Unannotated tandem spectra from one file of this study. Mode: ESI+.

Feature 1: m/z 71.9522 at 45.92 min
71.9517 [1.000] 55.9574 [0.159] 42.0348 [0.142] 55.9339 [0.081] 55.0539 [0.069] 56.0503 [0.023] 57.0578 [0.021] 44.0494 [0.021] 56.4002 [0.017] 42.1546 [0.014] 41.0404 [0.012]

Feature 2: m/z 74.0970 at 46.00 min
46.0658 [1.000] 74.0964 [0.371] 45.0577 [0.333] 42.0339 [0.290] 49.9887 [0.228] 41.9586 [0.222] 44.0494 [0.186] 44.0123 [0.122] 57.9336 [0.106] 46.9859 [0.097] 56.9347 [0.096] 46.0380 [0.080] 44.1795 [0.070]

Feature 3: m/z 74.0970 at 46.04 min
46.0656 [1.000] 44.0489 [0.191] 74.0960 [0.103] 55.9341 [0.057] 45.0563 [0.043] 49.9867 [0.032] 57.0231 [0.021]

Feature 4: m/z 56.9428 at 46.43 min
56.9422 [1.000] 42.0235 [0.058] 41.0266 [0.032]

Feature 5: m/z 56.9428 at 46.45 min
55.9348 [1.000] 56.9424 [0.220] 56.0495 [0.121] 56.9646 [0.079] 57.0520 [0.018]

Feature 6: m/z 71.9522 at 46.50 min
71.9517 [1.000] 55.9570 [0.190] 42.0351 [0.121] 55.9345 [0.102] 57.0584 [0.079] 44.0498 [0.056] 43.0195 [0.039] 56.0484 [0.022] 55.0536 [0.007]

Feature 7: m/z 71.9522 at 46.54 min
71.9521 [1.000] 55.9351 [0.094] 55.0541 [0.090] 55.9557 [0.082] 42.0351 [0.070] 44.0497 [0.055] 57.0577 [0.054] 56.1503 [0.025] 56.0501 [0.020] 40.1577 [0.014] 56.8274 [0.012]

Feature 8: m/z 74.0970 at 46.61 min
46.0653 [1.000] 44.0498 [0.347] 74.0961 [0.185] 56.9333 [0.097] 45.0573 [0.082] 42.0352 [0.073] 44.9936 [0.030] 49.9886 [0.021]

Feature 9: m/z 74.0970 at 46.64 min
46.0662 [1.000] 44.0499 [0.302] 56.9353 [0.170] 42.0329 [0.090] 74.0959 [0.072] 45.0573 [0.048] 58.0620 [0.041] 44.0203 [0.034] 66.5535 [0.032] 42.5141 [0.024]

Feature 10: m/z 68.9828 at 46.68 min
42.0344 [1.000] 41.0027 [0.305] 67.0256 [0.285] 41.0397 [0.197] 42.1364 [0.065]

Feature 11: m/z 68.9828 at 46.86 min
41.0395 [1.000] 42.0337 [0.719] 65.9655 [0.565] 40.9959 [0.441] 66.0410 [0.229] 40.0269 [0.163]

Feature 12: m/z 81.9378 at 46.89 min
41.0376 [1.000] 81.9352 [0.744] 54.0154 [0.101]

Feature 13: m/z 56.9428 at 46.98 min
55.9348 [1.000] 56.9425 [0.241] 56.0496 [0.151] 56.9655 [0.081] 57.0526 [0.013]

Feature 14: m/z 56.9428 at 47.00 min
56.9421 [1.000] 54.9374 [0.024]

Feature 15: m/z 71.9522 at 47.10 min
71.9517 [1.000] 55.9346 [0.161] 55.9564 [0.093] 57.0578 [0.079] 45.0324 [0.042] 56.1761 [0.017] 56.1342 [0.010] 55.0542 [0.006]

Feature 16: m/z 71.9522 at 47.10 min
71.9522 [1.000] 55.9350 [0.137] 57.0579 [0.088] 42.9827 [0.078] 70.0630 [0.066] 56.0492 [0.049] 42.0330 [0.044] 42.0398 [0.044] 55.9565 [0.038] 43.0539 [0.030] 44.0495 [0.029] 56.1134 [0.018] 40.0916 [0.011] 57.1680 [0.011] 40.9035 [0.006]

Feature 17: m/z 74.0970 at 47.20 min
46.0653 [1.000] 44.0502 [0.325] 42.0342 [0.155] 74.0962 [0.133] 49.9886 [0.109] 45.0573 [0.062] 56.9361 [0.055]

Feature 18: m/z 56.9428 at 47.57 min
56.9420 [1.000] 41.0378 [0.041]

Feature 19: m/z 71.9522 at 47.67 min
71.9516 [1.000] 55.9344 [0.150] 57.0569 [0.049] 56.0498 [0.040] 42.0333 [0.038] 55.9564 [0.037] 56.0113 [0.013] 40.2224 [0.012] 42.2015 [0.011] 57.9781 [0.007]

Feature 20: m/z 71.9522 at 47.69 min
71.9524 [1.000] 55.9570 [0.269] 56.0499 [0.101] 57.0584 [0.084] 44.0506 [0.059] 55.9331 [0.027] 42.0343 [0.024] 40.3172 [0.014] 55.0529 [0.014] 40.0390 [0.008]

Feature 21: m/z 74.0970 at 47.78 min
46.0656 [1.000] 44.0499 [0.258] 74.0959 [0.248] 42.0340 [0.132] 56.9356 [0.125] 41.9587 [0.072] 45.0578 [0.052] 57.0317 [0.029]

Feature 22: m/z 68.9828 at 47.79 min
42.0351 [1.000] 52.9402 [0.213] 42.1507 [0.070] 42.0637 [0.031]

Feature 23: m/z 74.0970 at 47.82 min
46.0656 [1.000] 44.0496 [0.283] 74.0967 [0.105] 56.9355 [0.096] 45.0573 [0.081] 42.0340 [0.071] 41.9582 [0.067] 57.9336 [0.030]

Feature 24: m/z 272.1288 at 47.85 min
201.0544 [1.000] 135.0432 [0.315] 272.1255 [0.246] 164.8725 [0.197] 171.0439 [0.138] 159.0446 [0.113] 98.0584 [0.108] 168.8666 [0.087] 115.0525 [0.083] 55.0551 [0.047] 68.9972 [0.034] 180.8661 [0.034] 143.0487 [0.033] 195.8707 [0.032] 72.0796 [0.030] 173.0570 [0.029] 137.0831 [0.025] 67.9356 [0.023] 111.0426 [0.022] 254.1147 [0.021]

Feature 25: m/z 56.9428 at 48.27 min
56.9418 [1.000] 41.0380 [0.067] 42.0331 [0.061]

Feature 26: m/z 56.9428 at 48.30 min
56.9419 [1.000] 42.0339 [0.020]

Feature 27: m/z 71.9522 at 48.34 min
71.9517 [1.000] 55.9347 [0.138] 44.0209 [0.050] 56.0501 [0.039] 57.0579 [0.026] 43.0532 [0.023] 44.2063 [0.011]

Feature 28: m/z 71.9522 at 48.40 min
71.9515 [1.000] 55.9576 [0.159] 56.0493 [0.139] 57.0573 [0.133] 55.9350 [0.123] 55.0541 [0.120] 44.0504 [0.088] 42.0341 [0.075] 44.9923 [0.056] 53.0380 [0.055] 44.0136 [0.043] 56.9645 [0.029] 56.0751 [0.007]

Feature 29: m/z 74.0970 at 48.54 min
46.0654 [1.000] 44.0499 [0.563] 74.0967 [0.391] 49.9872 [0.136] 56.9338 [0.092] 45.0572 [0.058] 42.0332 [0.029] 46.0013 [0.024] 41.9604 [0.022]

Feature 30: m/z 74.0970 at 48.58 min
46.0655 [1.000] 56.9351 [0.277] 44.0494 [0.232] 42.0332 [0.056] 55.9337 [0.050] 74.0951 [0.044] 41.9588 [0.042] 45.0586 [0.026] 46.5368 [0.022] 45.3982 [0.022] 46.2450 [0.021] 46.2266 [0.020]

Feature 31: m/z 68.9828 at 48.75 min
49.0813 [1.000] 41.0399 [0.482] 42.0348 [0.435] 68.9812 [0.080]

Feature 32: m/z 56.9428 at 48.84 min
56.9424 [1.000] 54.9372 [0.015]

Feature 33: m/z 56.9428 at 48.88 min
56.9419 [1.000] 43.9525 [0.068] 54.9370 [0.018]

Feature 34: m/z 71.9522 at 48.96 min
71.9521 [1.000] 44.0501 [0.145] 55.9343 [0.099] 55.0547 [0.087] 57.0572 [0.086] 55.9575 [0.076] 42.0335 [0.071] 44.0131 [0.043] 70.0655 [0.043] 40.3414 [0.023] 56.0488 [0.023] 41.0376 [0.016]

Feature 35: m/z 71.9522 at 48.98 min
71.9518 [1.000] 55.9352 [0.273] 57.0586 [0.222] 55.9568 [0.141] 42.0340 [0.109] 55.0549 [0.067] 40.2453 [0.041] 70.0629 [0.036] 56.0482 [0.032] 40.0457 [0.014] 44.4170 [0.012] 42.0568 [0.006]

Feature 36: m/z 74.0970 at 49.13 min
46.0653 [1.000] 44.0501 [0.356] 56.9342 [0.118] 42.0337 [0.081] 74.0961 [0.060] 57.9353 [0.058] 55.9343 [0.042] 56.0495 [0.039] 49.9883 [0.034] 45.0568 [0.030]

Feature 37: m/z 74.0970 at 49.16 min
46.0655 [1.000] 44.0490 [0.439] 56.9346 [0.258] 74.0969 [0.224] 42.0341 [0.181] 43.0191 [0.059] 49.9887 [0.029]

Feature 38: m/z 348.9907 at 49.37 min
139.0146 [1.000] 272.9784 [0.925] 153.0120 [0.688] 113.0946 [0.660] 348.9871 [0.528] 287.1244 [0.505] 261.1424 [0.347] 58.9604 [0.305] 205.0848 [0.301] 240.9845 [0.298] 258.7846 [0.249] 57.0694 [0.234] 257.8016 [0.228] 93.0684 [0.227] 257.1953 [0.212] 274.9724 [0.185] 283.1086 [0.179] 219.0248 [0.175] 154.1307 [0.157] 200.0278 [0.143] 194.8625 [0.141] 288.8482 [0.135] 84.0796 [0.122] 287.8810 [0.120] 325.9509 [0.120] 331.1342 [0.091] 330.1733 [0.079] 221.0581 [0.078] 243.0606 [0.065] 205.1198 [0.063] 207.1018 [0.052] 113.1245 [0.044] 273.0438 [0.044]

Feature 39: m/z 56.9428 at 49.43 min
56.9419 [1.000] 41.0397 [0.087]

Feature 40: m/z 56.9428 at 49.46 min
56.9420 [1.000] 42.0334 [0.044]

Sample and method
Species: Homo sapiens
Acquired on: 6545 Q-TOF LC/MS
Dose: 05 uL injection
Study: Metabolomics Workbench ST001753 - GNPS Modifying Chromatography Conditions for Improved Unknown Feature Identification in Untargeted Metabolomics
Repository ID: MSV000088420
